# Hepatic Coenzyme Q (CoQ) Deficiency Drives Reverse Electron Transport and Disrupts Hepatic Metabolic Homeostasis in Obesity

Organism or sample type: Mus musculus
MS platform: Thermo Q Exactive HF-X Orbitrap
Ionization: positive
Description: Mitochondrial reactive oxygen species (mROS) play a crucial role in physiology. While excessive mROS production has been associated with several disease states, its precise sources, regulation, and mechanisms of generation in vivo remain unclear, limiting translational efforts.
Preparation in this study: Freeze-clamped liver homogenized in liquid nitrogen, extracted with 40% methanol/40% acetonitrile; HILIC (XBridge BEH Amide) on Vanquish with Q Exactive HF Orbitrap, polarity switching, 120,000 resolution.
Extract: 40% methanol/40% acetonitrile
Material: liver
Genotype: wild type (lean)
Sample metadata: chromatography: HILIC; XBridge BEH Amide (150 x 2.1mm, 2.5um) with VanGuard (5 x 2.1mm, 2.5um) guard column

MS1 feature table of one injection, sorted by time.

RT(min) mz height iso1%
7.48 166.063 3.8e4 -
7.48 257.086 3.6e4 -
7.48 772.316 3.4e4 -
7.48 324.056 3.1e4 -
7.48 365.158 2.8e4 -
7.48 433.284 2.7e4 -
7.48 105.105 2.7e4 -
7.48 132.102 2.4e4 -
7.48 239.082 1.9e4 -
7.50 288.916 3.1e4 -
7.50 207.159 2.9e4 -
7.50 125.108 2.8e4 -
7.50 362.084 2.7e4 -
7.50 286.918 2.2e4 -
7.50 384.077 1.7e4 -
7.52 247.129 1.2e5 19
7.52 360.124 3.8e4 -
7.52 179.118 3.2e4 -
7.52 240.100 3.0e4 -
7.52 175.123 2.8e4 -
7.52 342.067 2.6e4 -
7.52 101.060 1.9e4 -
7.52 118.066 1.9e4 -
7.54 407.117 7.6e4 -
7.54 322.848 6.2e4 -
7.54 185.024 2.6e4 -
7.54 241.030 2.5e4 -
7.54 286.114 1.9e4 -
7.54 207.150 1.7e4 -
7.57 233.150 1.6e5 -
7.57 274.942 1.2e5 -
7.57 265.887 4.4e4 -
7.57 343.004 2.9e4 -
7.57 164.991 2.9e4 -
7.57 190.119 2.3e4 -
7.57 132.077 2.1e4 -
7.57 227.176 1.8e4 -
7.59 150.014 1.7e5 -
7.59 88.040 5.7e4 -
7.59 267.886 4.2e4 -
7.59 204.019 4.2e4 -
7.59 226.000 3.1e4 -
7.59 183.990 2.3e4 -
7.59 295.971 2.0e4 -
7.59 145.046 1.9e4 -
7.59 229.034 1.9e4 -
7.59 252.993 1.8e4 -
7.59 277.039 1.7e4 -
7.59 231.084 1.7e4 -
7.59 293.103 1.7e4 -
7.59 196.155 1.6e4 -
7.59 311.936 1.6e4 -
7.59 211.181 1.6e4 -
7.61 220.106 5.1e4 -
7.61 205.972 3.2e4 -
7.61 247.982 2.2e4 -
7.61 159.996 2.2e4 -
7.61 238.915 2.0e4 -
7.61 157.084 1.9e4 -
7.61 271.944 1.8e4 -
7.61 165.103 1.7e4 -
7.61 180.150 1.6e4 -
7.64 198.124 1.8e5 -
7.64 220.971 8.1e4 -
7.64 204.940 6.5e4 -
7.64 154.134 4.2e4 -
7.64 302.974 2.3e4 -
7.66 168.946 6.8e4 -
7.66 244.932 6.0e4 -
7.66 162.929 5.5e4 -
7.66 144.928 5.2e4 -
7.66 268.894 4.3e4 -
7.66 274.910 3.9e4 -
7.66 189.011 3.2e4 -
7.66 255.978 3.2e4 -
7.66 310.904 3.1e4 -
7.66 286.943 2.4e4 -
7.66 326.935 2.0e4 -
7.66 351.100 1.6e4 -
7.66 318.901 1.6e4 -
7.68 202.922 6.8e4 -
7.68 290.160 5.6e4 -
7.68 144.951 4.1e4 -
7.71 276.145 2.1e5 12
7.71 304.139 2.0e5 14
7.71 393.298 4.0e4 -
7.71 130.087 3.6e4 -
7.71 260.150 2.0e4 -
7.73 189.087 1.0e5 -
7.73 517.131 9.7e4 -
7.73 220.957 5.5e4 -
7.73 185.033 3.5e4 -
7.73 315.985 2.7e4 -
7.73 304.939 2.1e4 -
7.73 381.957 2.1e4 -
7.73 397.124 1.8e4 -
7.75 120.066 8.5e4 -
7.75 221.019 8.0e4 -
7.75 111.092 5.8e4 -
7.75 136.062 5.5e4 -
